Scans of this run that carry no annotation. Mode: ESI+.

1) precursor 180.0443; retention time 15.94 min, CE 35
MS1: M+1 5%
Big peaks, 40-100%: 134.9988, 153.0093, 176.0253
Mid-size peaks, 10-40%: 158.0148
Small peaks, 0-10%: 116.9885

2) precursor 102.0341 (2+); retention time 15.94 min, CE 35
Big peaks, 40-100%: 56.9655, 60.9584, 79.0184, 88.0236
Mid-size peaks, 10-40%: 58.0658, 67.5105, 74.0606, 74.0970, 76.5157, 97.0079
Small peaks, 0-10%: 58.5052, 59.0611, 60.7045, 67.0053, 69.9659, 72.0813, 76.0473, 76.0926, 79.5653, 87.0416, 90.5262, 99.5315, 106.4896, 131.2558, 185.5876

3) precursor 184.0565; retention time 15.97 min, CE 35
Big peaks, 40-100%: 137.9975, 156.0077, 161.0406, 179.0237
Mid-size peaks, 10-40%: 86.0968, 117.0510, 118.0350, 119.9877, 124.9998, 135.0615, 136.0454, 136.9963, 143.0301, 155.0067, 161.0135, 161.0589, 179.0509
Small peaks, 0-10%: 96.0813, 98.0969, 100.0246, 137.9709, 143.0038, 143.0486, 154.0102, 160.0125, 167.1367, 178.0233, 184.0570

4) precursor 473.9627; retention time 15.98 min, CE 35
Big peaks, 40-100%: 219.0227, 219.0356
Mid-size peaks, 10-40%: 140.0130, 157.9133, 167.0833, 274.9108, 395.7701

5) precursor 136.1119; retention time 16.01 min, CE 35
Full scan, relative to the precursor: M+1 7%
Big peaks, 40-100%: 136.1120
Small peaks, 0-10%: 121.0887

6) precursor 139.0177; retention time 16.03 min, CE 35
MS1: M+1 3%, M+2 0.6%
Big peaks, 40-100%: 56.9655
Mid-size peaks, 10-40%: 97.9917, 116.0021, 134.0125
Small peaks, 0-10%: 55.0821, 58.9164, 62.0426, 72.9881, 73.0327, 100.0639, 111.0919, 117.1469

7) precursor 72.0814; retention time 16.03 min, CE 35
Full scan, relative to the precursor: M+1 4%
Big peaks, 40-100%: 72.0814
Mid-size peaks, 10-40%: 55.0549
Small peaks, 0-10%: 57.0580

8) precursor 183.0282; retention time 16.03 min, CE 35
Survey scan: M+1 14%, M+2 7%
Big peaks, 40-100%: 136.9962, 155.0067, 178.0226
Mid-size peaks, 10-40%: 160.0121
Small peaks, 0-10%: 110.0715, 118.9860, 135.9914, 135.9997, 153.0093, 154.0102, 166.1339, 183.0278

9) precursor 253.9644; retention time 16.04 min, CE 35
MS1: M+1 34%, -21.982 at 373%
Big peaks, 40-100%: 212.9381, 214.8998, 230.9485, 248.9466
Mid-size peaks, 10-40%: 253.9639
Small peaks, 0-10%: 61.0424, 79.8864, 79.9088, 131.1673

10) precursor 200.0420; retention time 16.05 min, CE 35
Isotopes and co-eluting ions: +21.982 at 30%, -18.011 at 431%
Big peaks, 40-100%: 135.9999, 150.9765, 154.0102, 159.0156, 177.0260, 194.9874
Mid-size peaks, 10-40%: 74.0970, 76.9284, 82.8889, 119.8376, 132.9657, 134.0125, 134.9985, 135.9916, 151.9774, 152.9740, 153.9724, 168.9871, 176.0254, 176.9510, 176.9804, 194.9247, 196.8260, 196.9429

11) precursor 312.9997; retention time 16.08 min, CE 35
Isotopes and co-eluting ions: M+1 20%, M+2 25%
Big peaks, 40-100%: 91.0547, 149.0233, 158.0151, 176.0253, 199.0414
Mid-size peaks, 10-40%: 72.0421, 134.9986, 153.0093, 172.2181, 177.8943, 181.0307, 220.7999, 229.1283, 245.0291, 271.9300, 286.9075, 289.9247, 289.9409, 304.9160, 307.9373
Small peaks, 0-10%: 185.8293

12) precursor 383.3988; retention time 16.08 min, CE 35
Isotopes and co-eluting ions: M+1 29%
Big peaks, 40-100%: 193.1333, 266.9571, 267.9586, 308.9364
Mid-size peaks, 10-40%: 50.9142, 61.0931, 95.0962, 117.0151, 144.1576, 193.9825, 243.2408, 266.9053, 289.9716, 303.6962, 307.0467, 339.0378

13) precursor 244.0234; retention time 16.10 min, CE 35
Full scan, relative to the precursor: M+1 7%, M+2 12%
Big peaks, 40-100%: 179.9810, 197.9916
Mid-size peaks, 10-40%: 100.0246, 118.0350, 202.9969, 215.9565, 221.0076, 233.9668, 238.9718
Small peaks, 0-10%: 82.0143, 215.9954, 220.0505, 226.1800, 232.9663, 238.9342

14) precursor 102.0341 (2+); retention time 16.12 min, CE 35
Big peaks, 40-100%: 56.9655, 60.9584, 79.0184, 88.0237
Mid-size peaks, 10-40%: 58.0658, 67.5105, 74.0607, 74.0970, 97.0080
Small peaks, 0-10%: 59.0611, 60.0520, 70.0132, 72.0814, 76.3904, 76.5157, 90.5264, 94.6596, 99.5315, 120.0238, 136.6897, 181.9419

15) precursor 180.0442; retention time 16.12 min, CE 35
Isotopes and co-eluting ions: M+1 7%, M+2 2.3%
Big peaks, 40-100%: 56.9655, 97.9917, 116.0021, 134.0125
Mid-size peaks, 10-40%: 152.0231, 153.0092, 157.0281
Small peaks, 0-10%: 100.0246, 134.9987, 139.0176, 156.9807, 174.9913, 176.0254

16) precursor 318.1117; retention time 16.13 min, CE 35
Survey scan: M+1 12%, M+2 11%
Big peaks, 40-100%: 248.0436, 290.0903, 295.0957, 313.1063
Mid-size peaks, 10-40%: 219.0170, 254.0328, 270.0643, 272.0433, 272.0794, 288.0742, 318.1120
Small peaks, 0-10%: 128.0557, 201.0069, 230.0326, 268.0490, 286.0588, 289.9246, 293.0799, 294.9266, 312.9031

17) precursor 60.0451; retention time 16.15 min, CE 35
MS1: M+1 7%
Big peaks, 40-100%: 60.0451, 60.0644
Mid-size peaks, 10-40%: 60.0581

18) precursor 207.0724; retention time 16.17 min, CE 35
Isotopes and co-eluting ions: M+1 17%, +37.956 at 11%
Big peaks, 40-100%: 143.0300
Mid-size peaks, 10-40%: 100.0247, 118.0352, 120.0145, 161.0407, 166.0461, 198.9713
Small peaks, 0-10%: 66.9327, 73.0655, 122.0368, 122.0664, 133.1008, 143.9939

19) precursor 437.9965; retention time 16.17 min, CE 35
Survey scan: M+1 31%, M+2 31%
Big peaks, 40-100%: 274.9592
Mid-size peaks, 10-40%: 55.0684, 57.9575, 66.9622, 66.9658, 83.0856, 105.0339, 138.8614, 250.2548, 305.2520

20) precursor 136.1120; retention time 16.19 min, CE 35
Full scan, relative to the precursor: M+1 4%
Big peaks, 40-100%: 136.1120
Small peaks, 0-10%: 121.0888

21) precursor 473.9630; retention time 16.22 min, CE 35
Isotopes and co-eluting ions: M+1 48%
Big peaks, 40-100%: 53.9138, 69.8826, 75.9811, 110.8412, 184.1837, 253.2109, 301.9746, 305.1842, 428.2817

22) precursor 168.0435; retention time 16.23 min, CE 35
Big peaks, 40-100%: 102.0223, 120.0326, 145.0277
Mid-size peaks, 10-40%: 122.0119, 140.0223, 163.0381, 168.0438
Small peaks, 0-10%: 84.0118, 104.0015, 125.0378, 140.0037, 143.0484, 163.0201

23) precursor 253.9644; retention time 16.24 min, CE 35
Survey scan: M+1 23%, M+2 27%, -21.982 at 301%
Big peaks, 40-100%: 212.9381, 230.9487
Mid-size peaks, 10-40%: 248.9470, 253.9651
Small peaks, 0-10%: 54.9438, 57.0889, 63.9823, 126.9887, 194.8398, 224.8133

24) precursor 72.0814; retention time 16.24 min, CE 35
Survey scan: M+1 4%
Big peaks, 40-100%: 72.0815
Mid-size peaks, 10-40%: 55.0550
Small peaks, 0-10%: 57.0581

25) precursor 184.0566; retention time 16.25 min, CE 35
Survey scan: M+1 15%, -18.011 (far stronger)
Big peaks, 40-100%: 137.9975, 156.0078, 161.0407
Mid-size peaks, 10-40%: 117.0511, 118.0352, 119.9878, 135.0615, 136.0454, 136.9965, 143.0301, 155.0068, 161.0134, 161.0590, 178.0228, 179.0239, 179.0508
Small peaks, 0-10%: 60.9583, 86.0969, 111.0748, 120.0327, 124.9999, 137.9707, 138.0430, 143.0033, 143.0484, 154.0102, 160.0125, 184.0568

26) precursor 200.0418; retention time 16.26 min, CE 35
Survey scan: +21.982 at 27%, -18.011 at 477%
Big peaks, 40-100%: 154.0103, 159.0156, 177.0263
Mid-size peaks, 10-40%: 117.9813, 134.0124, 134.9634, 135.9918, 135.9996, 150.9761, 152.9740, 153.0093, 194.9245, 194.9874
Small peaks, 0-10%: 54.9780, 78.9717, 79.0103, 102.9628, 120.0852, 126.1282, 132.9659, 134.9479, 134.9990, 153.9737, 159.0091, 170.9841, 177.1993, 180.2095, 200.0420

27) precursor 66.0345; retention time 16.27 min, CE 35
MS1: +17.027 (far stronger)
Big peaks, 40-100%: 66.0345
Small peaks, 0-10%: 64.2518

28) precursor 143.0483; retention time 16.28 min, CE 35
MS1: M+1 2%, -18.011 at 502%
Big peaks, 40-100%: 60.9583, 120.0237, 137.9983
Mid-size peaks, 10-40%: 51.0125, 82.8825, 100.1124, 102.0223, 118.0352, 119.9878, 120.0326, 136.0456, 138.0044

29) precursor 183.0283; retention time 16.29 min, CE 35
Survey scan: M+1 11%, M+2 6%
Big peaks, 40-100%: 136.9963, 155.0068, 178.0227
Mid-size peaks, 10-40%: 160.0122
Small peaks, 0-10%: 110.0715, 118.9862, 135.9916, 135.9997, 153.0095, 154.0100, 166.1338, 183.0282

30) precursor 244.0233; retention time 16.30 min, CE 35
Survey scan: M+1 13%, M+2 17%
Big peaks, 40-100%: 197.9916
Mid-size peaks, 10-40%: 100.0247, 118.0350, 179.9812, 202.9970, 215.9559, 221.0074, 233.9670, 238.9726
Small peaks, 0-10%: 82.0142, 226.1802, 238.9348

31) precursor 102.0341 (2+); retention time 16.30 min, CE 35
Big peaks, 40-100%: 56.9655, 60.9584, 79.0184
Mid-size peaks, 10-40%: 58.0658, 67.5105, 74.0606, 74.0970, 76.5158, 88.0236, 97.0079
Small peaks, 0-10%: 59.0610, 64.6648, 67.6111, 70.0132, 72.0813, 73.1148, 73.2774, 90.5264, 99.5316, 110.9160, 115.2315, 118.2757, 120.0237, 127.4615, 131.5397, 141.0813, 160.4634, 160.7676

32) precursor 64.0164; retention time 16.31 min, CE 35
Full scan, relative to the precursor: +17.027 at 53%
Big peaks, 40-100%: 58.7151, 61.9936, 64.0190

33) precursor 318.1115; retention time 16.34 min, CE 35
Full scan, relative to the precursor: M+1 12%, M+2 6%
Big peaks, 40-100%: 290.0905, 295.0959, 313.1064
Mid-size peaks, 10-40%: 230.0329, 248.0437, 254.0329, 270.0637, 272.0435, 272.0802, 288.0744, 318.1122
Small peaks, 0-10%: 146.0664, 219.0172, 268.0484, 286.0598, 289.9230, 293.0800, 294.9284

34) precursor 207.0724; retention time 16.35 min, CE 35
Big peaks, 40-100%: 143.0300
Mid-size peaks, 10-40%: 100.0246, 118.0350, 161.0405, 166.0463, 198.9704, 202.0231
Small peaks, 0-10%: 126.9340, 138.0240, 189.1272, 189.7883, 205.1800

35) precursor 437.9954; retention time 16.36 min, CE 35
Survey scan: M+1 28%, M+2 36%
Big peaks, 40-100%: 215.0520, 215.0651, 274.9596
Mid-size peaks, 10-40%: 63.0882, 68.9098, 72.9294, 93.9033, 102.8718, 214.1545, 239.1488, 279.8515, 286.9930, 335.7177, 391.3954, 397.9051, 433.4880

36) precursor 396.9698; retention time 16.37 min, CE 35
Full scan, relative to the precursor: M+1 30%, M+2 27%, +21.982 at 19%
Big peaks, 40-100%: 62.9622, 183.9446, 192.9891, 211.0000, 216.0050, 234.0149, 326.8857
Mid-size peaks, 10-40%: 53.9549, 88.0430, 94.9618, 147.0552, 307.7754

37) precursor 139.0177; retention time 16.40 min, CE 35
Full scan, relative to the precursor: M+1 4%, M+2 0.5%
Big peaks, 40-100%: 56.9655
Mid-size peaks, 10-40%: 97.9916, 116.0020
Small peaks, 0-10%: 76.1030, 84.0921, 98.0197, 112.0248, 115.1084, 134.0126

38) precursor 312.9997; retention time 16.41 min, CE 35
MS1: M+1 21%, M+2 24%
Big peaks, 40-100%: 91.0547, 149.0235, 153.0095, 158.0148, 176.0255, 199.0413, 217.9592
Mid-size peaks, 10-40%: 72.9006, 134.9990, 181.0311, 271.9291, 286.9056, 289.9252, 289.9418, 301.9779, 304.9167, 307.9380
Small peaks, 0-10%: 72.9239, 94.9667, 110.0002, 116.1115, 224.2071

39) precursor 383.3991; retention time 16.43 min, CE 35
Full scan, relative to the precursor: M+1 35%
Big peaks, 40-100%: 193.1328, 217.2023, 217.2157, 266.9575, 267.9576, 308.9352
Mid-size peaks, 10-40%: 75.9390, 139.8411, 147.8408, 228.1661, 248.9468, 290.9743, 301.9985, 351.9372

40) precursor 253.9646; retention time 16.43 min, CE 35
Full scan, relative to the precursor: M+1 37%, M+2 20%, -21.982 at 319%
Big peaks, 40-100%: 212.9381, 230.9485
Mid-size peaks, 10-40%: 219.1831, 248.9465, 253.9645
Small peaks, 0-10%: 154.9519, 195.9037, 201.8513, 238.0483

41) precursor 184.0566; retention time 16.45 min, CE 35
Big peaks, 40-100%: 137.9975, 156.0077, 161.0136, 161.0406, 179.0236
Mid-size peaks, 10-40%: 86.0968, 117.0511, 118.0350, 119.9877, 135.0615, 136.0453, 136.9961, 143.0303, 155.0068, 178.0228, 179.0512
Small peaks, 0-10%: 54.9357, 60.9510, 74.0976, 96.0814, 113.1074, 124.9998, 137.9708, 143.0483, 154.0101, 160.0124, 161.0590, 184.0561

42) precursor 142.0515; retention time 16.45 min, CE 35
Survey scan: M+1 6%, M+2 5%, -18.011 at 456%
Big peaks, 40-100%: 136.9963
Mid-size peaks, 10-40%: 64.0456, 95.9913, 96.0529, 101.0255, 119.0357, 137.0015

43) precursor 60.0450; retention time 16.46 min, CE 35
Big peaks, 40-100%: 60.0451, 60.0644
Mid-size peaks, 10-40%: 60.0581

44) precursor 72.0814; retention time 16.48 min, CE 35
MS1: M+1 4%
Big peaks, 40-100%: 72.0814
Mid-size peaks, 10-40%: 55.0550
Small peaks, 0-10%: 57.0580

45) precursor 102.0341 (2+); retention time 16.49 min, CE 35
Big peaks, 40-100%: 56.9655, 60.9584, 79.0184, 88.0236
Mid-size peaks, 10-40%: 58.0658, 67.5106, 74.0605, 74.0971, 97.0080, 99.5315
Small peaks, 0-10%: 57.0705, 59.0611, 59.1761, 67.3992, 67.4794, 70.0132, 70.2215, 71.4916, 73.2270, 73.2358, 73.3149, 76.5157, 79.5202, 90.5264, 104.3723, 111.2691, 120.0236, 120.0326

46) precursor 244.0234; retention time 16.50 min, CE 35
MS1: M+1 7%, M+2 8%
Big peaks, 40-100%: 179.9812, 197.9918
Mid-size peaks, 10-40%: 100.0248, 118.0352, 202.9973, 215.9563, 221.0078, 233.9669, 238.9723
Small peaks, 0-10%: 82.0144, 173.1319, 179.9899, 211.9141, 214.8714, 226.1075, 226.1800, 238.9456, 244.0239

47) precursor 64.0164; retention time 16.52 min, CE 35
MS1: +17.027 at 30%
Big peaks, 40-100%: 53.9606

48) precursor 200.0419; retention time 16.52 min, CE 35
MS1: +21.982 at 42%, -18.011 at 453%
Big peaks, 40-100%: 135.9996, 154.0102, 159.0155, 177.0264
Mid-size peaks, 10-40%: 69.0707, 76.9287, 117.9813, 134.0123, 134.9631, 135.9917, 150.9765, 152.9739, 153.0095, 176.0255, 176.9506, 194.9250, 194.9872
Small peaks, 0-10%: 74.0971, 108.8859, 132.9658, 147.1171, 153.0501, 188.7942

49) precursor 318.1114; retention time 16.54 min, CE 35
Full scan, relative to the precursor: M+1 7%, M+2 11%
Big peaks, 40-100%: 248.0435, 290.0901, 295.0955, 313.1061
Mid-size peaks, 10-40%: 219.0166, 230.0329, 254.0331, 270.0645, 272.0430, 272.0793, 288.0744, 318.1120
Small peaks, 0-10%: 128.0555, 201.0065, 220.0458, 220.0579, 268.0486, 277.0857, 286.0590, 289.9237, 294.9273

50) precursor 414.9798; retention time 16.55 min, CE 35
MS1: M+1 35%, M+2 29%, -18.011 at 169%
Big peaks, 40-100%: 119.0856, 251.9810
Mid-size peaks, 10-40%: 61.0911, 66.8806, 87.0570, 94.0439, 148.0582, 274.9586, 285.9310, 303.7087, 386.8937

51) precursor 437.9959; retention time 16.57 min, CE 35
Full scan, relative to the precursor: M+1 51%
Big peaks, 40-100%: 274.9595
Mid-size peaks, 10-40%: 56.8956, 66.9339, 83.0264, 109.0072, 151.0817, 204.8209, 217.8179, 264.9982, 290.1137, 330.8224, 370.9429, 388.8875, 407.3453

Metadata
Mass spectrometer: Q Exactive
Preparation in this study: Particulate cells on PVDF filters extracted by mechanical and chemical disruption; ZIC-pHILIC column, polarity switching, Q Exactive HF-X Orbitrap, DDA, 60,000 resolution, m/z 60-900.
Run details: run type: pooled QC; method: HILIC positive mode DDA; material: Marine particulate matter; chromatography: HILIC; SeQuant ZIC- pHILIC (150 x 2.1mm,5um)
Study: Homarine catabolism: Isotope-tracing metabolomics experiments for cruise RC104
